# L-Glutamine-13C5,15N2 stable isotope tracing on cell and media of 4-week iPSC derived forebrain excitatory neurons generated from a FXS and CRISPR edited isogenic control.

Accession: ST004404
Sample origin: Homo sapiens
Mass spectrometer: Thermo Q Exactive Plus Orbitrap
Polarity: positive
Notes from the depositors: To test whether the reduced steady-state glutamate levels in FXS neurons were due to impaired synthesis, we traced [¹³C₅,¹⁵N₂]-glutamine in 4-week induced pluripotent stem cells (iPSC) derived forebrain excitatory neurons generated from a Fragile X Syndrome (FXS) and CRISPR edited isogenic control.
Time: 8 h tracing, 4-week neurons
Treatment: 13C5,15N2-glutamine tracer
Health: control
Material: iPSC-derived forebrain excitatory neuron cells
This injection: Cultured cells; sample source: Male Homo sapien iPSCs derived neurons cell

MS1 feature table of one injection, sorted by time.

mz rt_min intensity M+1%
206.190 12.07 4.7e4 -
184.920 12.07 4.6e4 -
268.893 12.07 4.6e4 -
284.961 12.07 4.5e4 -
107.071 12.07 4.2e4 -
383.217 12.07 4.2e4 -
610.184 12.07 3.6e4 -
195.113 12.07 3.6e4 -
189.123 12.07 3.6e4 -
162.929 12.10 7.2e4 -
302.196 12.10 6.3e4 -
96.056 12.10 5.8e4 -
176.092 12.10 4.8e4 -
88.073 12.10 4.2e4 -
241.180 12.10 4.0e4 -
139.018 12.12 7.5e5 -
136.950 12.12 8.8e4 -
167.118 12.12 6.7e4 -
188.942 12.12 5.3e4 -
188.092 12.12 4.6e4 -
191.093 12.12 4.0e4 -
144.048 12.12 3.8e4 -
145.934 12.15 5.6e4 -
124.004 12.15 5.1e4 -
126.075 12.15 4.1e4 -
71.069 12.17 3.3e4 -
300.646 12.19 7.0e4 -
153.077 12.19 6.7e4 -
329.099 12.19 6.3e4 -
213.108 12.19 5.5e4 -
313.176 12.19 4.9e4 -
160.902 12.19 4.7e4 -
180.113 12.19 4.5e4 -
141.077 12.19 4.2e4 -
329.137 12.22 7.2e4 -
254.168 12.22 7.0e4 -
237.164 12.22 6.9e4 -
89.060 12.22 6.0e4 -
228.171 12.22 5.5e4 -
297.960 12.22 5.2e4 -
170.093 12.22 4.8e4 -
168.123 12.22 4.6e4 -
251.200 12.24 7.4e4 -
181.109 12.24 4.7e4 -
215.139 12.27 8.0e5 -
234.153 12.27 4.1e5 -
295.124 12.27 3.6e5 -
295.150 12.27 1.5e5 -
313.122 12.27 1.1e5 -
335.104 12.27 8.1e4 -
379.106 12.27 7.0e4 -
473.272 12.27 7.0e4 -
235.090 12.27 6.6e4 -
221.075 12.27 5.3e4 -
161.092 12.27 5.3e4 -
401.088 12.27 4.0e4 -
183.102 12.27 3.7e4 -
113.071 12.29 4.1e5 -
277.157 12.29 9.5e4 -
453.343 12.29 6.8e4 -
286.958 12.29 5.2e4 -
182.024 12.29 4.0e4 -
252.157 12.31 4.0e5 -
137.065 12.31 9.3e4 -
188.129 12.31 7.4e4 -
191.180 12.31 5.8e4 -
311.269 12.31 5.1e4 -
136.112 12.31 4.6e4 -
98.097 12.34 4.3e5 -
70.066 12.34 3.9e5 -
91.095 12.34 6.0e4 -
117.139 12.34 5.5e4 -
101.035 12.34 4.6e4 -
135.081 12.34 4.6e4 -
254.175 12.34 4.4e4 -
354.137 12.34 4.0e4 -
251.147 12.36 3.8e5 -
251.149 12.36 3.6e5 -
297.041 12.36 1.2e5 -
126.103 12.36 7.5e4 -
247.043 12.36 6.1e4 -
105.070 12.36 5.8e4 -
143.118 12.36 5.5e4 -
111.044 12.36 5.0e4 -
284.206 12.36 4.8e4 -
383.217 12.36 4.6e4 -
235.180 12.36 4.2e4 -
212.165 12.36 4.1e4 -
251.174 12.39 3.8e5 -
251.142 12.39 1.7e5 -
235.137 12.39 1.6e5 -
315.039 12.39 7.2e4 -
291.640 12.39 5.6e4 -
178.086 12.39 5.6e4 -
279.102 12.39 5.1e4 -
187.144 12.39 4.8e4 -
209.075 12.41 4.0e5 -
251.171 12.41 2.5e5 -
216.123 12.41 2.4e5 -
289.116 12.41 1.8e5 -
355.134 12.41 1.3e5 -
168.102 12.41 8.1e4 -
251.191 12.41 8.0e4 -
133.080 12.41 6.7e4 -
290.269 12.41 6.3e4 -
365.207 12.41 5.5e4 -
108.045 12.41 5.0e4 -
223.169 12.41 4.9e4 -
234.147 12.41 4.0e4 -
198.113 12.43 7.6e5 10
216.142 12.43 1.3e5 -
150.066 12.43 6.6e4 -
251.288 12.43 6.4e4 -
117.091 12.43 6.1e4 -
259.190 12.43 5.7e4 -
472.269 12.46 2.8e5 -
212.106 12.46 8.9e4 -
470.271 12.46 7.5e4 -
225.052 12.46 6.2e4 -
81.071 12.46 6.0e4 -
159.100 12.46 5.6e4 -
98.080 12.46 4.9e4 -
172.112 12.46 4.4e4 -
251.135 12.48 3.5e5 -
147.106 12.48 1.5e5 -
377.162 12.48 1.5e5 -
200.128 12.48 6.9e4 -
313.176 12.48 6.1e4 -
167.154 12.48 5.5e4 -
184.133 12.48 5.4e4 -
147.118 12.51 2.6e5 -
375.138 12.51 1.1e5 -
545.249 12.51 8.2e4 -
528.255 12.51 7.0e4 -
240.181 12.51 7.0e4 -
165.102 12.51 6.0e4 -
185.165 12.51 5.5e4 -
226.180 12.51 4.0e4 -
505.257 12.53 2.4e5 -
338.172 12.53 1.3e5 -
147.124 12.53 1.1e5 -
499.253 12.53 9.2e4 -
147.101 12.53 9.0e4 -
147.131 12.53 7.9e4 -
166.123 12.53 6.5e4 -
484.278 12.53 5.6e4 -
113.060 12.53 5.4e4 -
173.165 12.53 4.9e4 -
315.188 12.55 6.6e5 22
359.164 12.55 6.5e5 17
112.076 12.55 2.7e5 -
244.098 12.55 2.5e5 -
477.271 12.55 1.1e5 -
435.146 12.55 8.0e4 -
152.107 12.55 8.0e4 -
121.076 12.55 7.9e4 -
160.181 12.55 7.1e4 -
182.024 12.55 6.8e4 -
402.165 12.55 6.7e4 -
164.093 12.55 6.5e4 -
289.053 12.55 5.8e4 -
178.098 12.55 5.6e4 -
111.094 12.55 5.6e4 -
186.124 12.55 5.5e4 -
213.094 12.55 5.4e4 -
385.029 12.55 5.2e4 -
142.061 12.55 5.0e4 -
148.110 12.58 4.2e5 -
99.092 12.58 2.7e5 -
101.108 12.58 2.0e5 -
413.165 12.58 1.6e5 -
226.086 12.58 1.3e5 -
267.113 12.58 1.3e5 -
461.293 12.58 1.2e5 -
89.098 12.58 1.2e5 -
521.234 12.58 9.4e4 -
339.167 12.58 8.9e4 -
310.169 12.58 7.1e4 -
400.244 12.58 6.9e4 -
363.046 12.58 6.0e4 -
603.233 12.58 6.0e4 -
253.133 12.58 5.4e4 -
186.149 12.58 5.2e4 -
96.056 12.58 4.8e4 -
110.072 12.60 6.9e5 -
153.133 12.60 5.0e5 -
210.109 12.60 3.5e5 -
136.107 12.60 2.5e5 -
527.252 12.60 2.0e5 -
207.051 12.60 1.9e5 -
483.276 12.60 1.7e5 -
331.165 12.60 1.5e5 -
293.218 12.60 1.3e5 -
315.200 12.60 1.2e5 -
673.344 12.60 1.2e5 -
506.259 12.60 9.3e4 -
300.646 12.60 8.1e4 -
168.069 12.60 7.7e4 -
170.093 12.60 6.6e4 -
85.065 12.60 6.1e4 -
